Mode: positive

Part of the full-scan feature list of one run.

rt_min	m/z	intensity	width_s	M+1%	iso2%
4.07	789.247	8.9e3	2	-	-
4.07	529.987	8.5e3	1	-	-
4.07	524.504	8.4e3	2	142	-
4.07	787.215	8.2e3	1	114	-
4.07	518.985	6.8e3	1	-	-
4.08	638.805	3.5e4	2	-	-
4.08	634.999	3.4e4	2	-	-
4.08	535.501	3.1e4	2	115	-
4.08	534.844	3.0e4	2	68	-
4.08	536.496	2.5e4	2	-	-
4.08	634.597	2.4e4	2	-	-
4.08	534.675	2.2e4	2	140	-
4.08	529.160	2.2e4	2	-	-
4.08	795.727	2.1e4	2	-	-
4.08	635.789	2.1e4	2	-	-
4.08	639.797	2.0e4	2	-	-
4.08	536.001	1.9e4	2	90	-
4.08	784.721	1.9e4	2	50	-
4.08	532.005	1.9e4	2	-	-
4.08	532.174	1.8e4	2	-	-
4.08	532.661	1.7e4	2	85	-
4.08	651.591	1.4e4	2	-	-
4.08	635.592	1.3e4	2	-	-
4.08	798.472	1.1e4	2	-	-
4.08	640.974	1.0e4	2	-	-
4.08	796.226	9.6e3	2	-	-
4.08	798.725	9.5e3	2	-	-
4.08	641.373	9.1e3	2	-	-
4.08	231.907	6.7e3	12	-	-
4.08	643.802	3.7e4	2	-	-
4.08	647.610	3.4e4	3	-	-
4.08	542.014	2.8e4	3	144	-
4.08	543.340	2.7e4	2	107	-
4.08	540.168	2.6e4	3	50	-
4.08	539.342	2.2e4	2	69	-
4.08	648.601	2.1e4	2	-	-
4.08	532.829	1.9e4	2	57	-
4.08	644.004	1.9e4	2	-	-
4.08	644.596	1.9e4	2	-	-
4.08	644.796	1.7e4	1	-	-
4.08	540.334	1.6e4	2	-	-
4.08	635.988	1.6e4	2	-	-
4.08	636.790	1.6e4	1	-	-
4.08	806.485	1.5e4	2	112	-
4.08	633.387	1.4e4	2	-	-
4.08	644.394	1.4e4	2	-	-
4.08	649.978	1.4e4	2	-	-
4.08	624.581	1.2e4	2	-	-
4.08	633.586	1.2e4	2	-	-
4.08	537.158	1.2e4	2	-	-
4.08	533.660	1.1e4	2	-	-
4.08	799.992	1.1e4	2	-	-
4.08	809.477	1.1e4	1	-	-
4.08	660.198	1.0e4	2	-	-
4.08	800.245	9.9e3	2	-	-
4.08	535.338	9.7e3	1	-	-
4.08	553.336	9.2e3	1	120	-
4.08	643.176	8.6e3	2	-	-
4.08	652.982	7.5e3	2	-	-
4.09	656.415	3.6e4	2	-	-
4.09	648.797	3.5e4	2	-	-
4.09	652.610	3.4e4	2	-	-
4.09	543.834	2.9e4	2	61	-
4.09	657.407	2.3e4	3	-	-
4.09	652.206	2.3e4	2	-	-
4.09	539.512	2.3e4	2	-	-
4.09	652.811	2.2e4	2	-	-
4.09	806.732	2.1e4	2	50	-
4.09	653.400	2.0e4	2	-	-
4.09	653.600	1.6e4	2	57	-
4.09	642.191	1.6e4	2	-	-
4.09	642.389	1.5e4	2	-	-
4.09	645.598	1.5e4	2	-	-
4.09	539.172	1.4e4	2	-	-
4.09	540.999	1.3e4	2	-	-
4.09	645.796	1.2e4	2	-	-
4.09	669.201	1.1e4	1	-	-
4.09	651.394	1.1e4	2	-	-
4.09	810.998	1.1e4	2	95	-
4.09	811.247	1.1e4	1	-	-
4.09	660.588	9.9e3	2	-	-
4.09	809.727	9.4e3	2	-	-
4.09	650.177	8.4e3	1	-	-
4.09	658.001	3.7e4	2	-	-
4.09	549.350	3.6e4	2	157	-
4.09	546.680	3.3e4	2	35	-
4.09	546.847	2.6e4	2	-	-
4.09	547.506	2.6e4	3	50	-
4.09	666.212	2.1e4	2	-	-
4.09	817.739	2.1e4	2	-	-
4.09	662.206	1.9e4	2	-	-
4.09	551.505	1.9e4	2	-	-
4.09	817.493	1.7e4	2	106	-
4.09	544.662	1.7e4	2	-	-
4.09	560.673	1.6e4	2	-	-
4.09	820.487	1.3e4	2	-	-
4.09	548.503	1.3e4	1	-	-
4.09	548.338	1.2e4	2	-	-
4.09	658.785	1.1e4	1	-	-
4.09	820.733	1.1e4	1	-	-
4.09	545.671	1.1e4	1	76	-
4.09	658.583	9.0e3	1	-	-
4.10	661.215	3.6e4	2	-	-
4.10	665.221	3.5e4	2	-	-
4.10	554.019	3.5e4	2	37	-
4.10	554.183	3.4e4	2	-	-
4.10	661.416	3.2e4	2	-	-
4.10	554.673	2.4e4	2	110	-
4.10	828.744	2.3e4	2	-	-
4.10	661.616	2.0e4	2	-	-
4.10	661.012	1.9e4	2	-	-
4.10	547.339	1.9e4	3	136	-
4.10	558.845	1.8e4	2	89	-
4.10	553.850	1.6e4	2	90	-
4.10	671.011	1.6e4	2	-	-
4.10	662.406	1.5e4	1	-	-
4.10	831.493	1.3e4	2	-	-
4.10	650.997	1.3e4	1	-	-
4.10	660.003	1.2e4	2	-	-
4.10	831.739	1.2e4	1	-	-
4.10	829.244	1.1e4	1	-	-
4.10	568.011	1.1e4	1	-	-
4.10	567.846	1.1e4	2	130	-
4.10	575.515	1.1e4	1	-	-
4.10	669.002	1.0e4	2	-	-
4.10	559.671	1.0e4	1	-	-
4.10	659.802	1.0e4	1	-	-
4.10	560.508	9.3e3	2	87	-
4.10	667.791	9.2e3	1	-	-
4.10	667.389	9.2e3	1	-	-
4.10	678.006	8.5e3	2	-	-
4.10	674.027	3.6e4	2	-	-
4.10	561.528	3.5e4	2	-	-
4.10	561.353	3.5e4	2	75	-
4.10	670.018	3.4e4	2	-	-
4.10	670.219	3.3e4	2	-	-
4.10	554.839	2.4e4	2	87	-
4.10	839.751	2.2e4	2	55	-
4.10	675.015	2.2e4	2	-	-
4.10	669.816	2.1e4	2	-	-
4.10	839.503	1.5e4	2	120	-
4.10	562.516	1.5e4	2	81	-
4.10	671.212	1.4e4	2	-	-
4.10	842.496	1.3e4	2	-	-
4.10	842.238	1.2e4	1	80	-
4.10	670.795	1.1e4	1	-	-
4.10	654.401	9.6e3	1	-	-
4.11	849.269	3.6e4	2	146	-
4.11	568.859	3.4e4	2	-	-
4.11	678.826	3.4e4	2	-	-
4.11	679.024	3.4e4	3	-	-
4.11	569.518	3.1e4	2	40	-
4.11	684.017	2.9e4	3	-	-
4.11	670.419	2.3e4	2	-	-
4.11	573.518	2.3e4	2	66	-
4.11	850.758	2.2e4	2	-	-
4.11	562.013	2.1e4	3	107	-
4.11	683.822	2.1e4	2	-	-
4.11	568.532	2.0e4	2	-	-
4.11	851.008	1.7e4	2	-	-
4.11	679.422	1.7e4	3	-	-
4.11	678.623	1.6e4	2	-	-
4.11	570.181	1.4e4	2	92	-
4.11	668.807	1.3e4	2	-	-
4.11	680.013	1.3e4	1	-	-
4.11	575.350	1.2e4	2	122	-
4.11	560.345	1.2e4	2	-	-
4.11	853.758	1.1e4	1	-	-
4.11	853.499	1.1e4	2	-	-
4.11	668.608	1.0e4	1	-	-
4.12	576.030	3.6e4	2	63	-
4.12	691.637	3.3e4	2	-	-
4.12	572.035	3.0e4	2	-	-
4.12	687.629	2.9e4	2	-	-
4.12	576.855	2.9e4	2	84	-
4.12	576.687	2.7e4	3	107	-
4.12	692.823	2.6e4	2	-	-
4.12	569.352	2.3e4	2	155	-
4.12	684.618	2.1e4	2	-	-
4.12	581.183	2.1e4	2	57	-
4.12	575.185	2.0e4	2	73	-
4.12	692.629	2.0e4	2	-	-
4.12	687.426	2.0e4	2	-	-
4.12	582.686	2.0e4	2	-	-
4.12	566.674	1.8e4	2	-	-
4.12	679.225	1.8e4	2	-	-
4.12	575.860	1.7e4	2	-	-
4.12	567.682	1.5e4	2	91	-
4.12	581.352	1.4e4	1	82	-
4.12	688.620	1.3e4	2	-	-
4.12	685.201	1.3e4	1	-	-
4.12	570.351	1.2e4	2	109	-
4.12	672.011	1.0e4	2	-	-
4.12	583.840	9.5e3	1	-	-
4.12	580.356	3.7e4	2	135	-
4.12	583.366	3.6e4	2	77	-
4.12	700.445	3.2e4	2	-	-
4.12	583.199	3.1e4	2	109	-
4.12	696.634	2.5e4	2	-	-
4.12	584.028	2.5e4	2	94	-
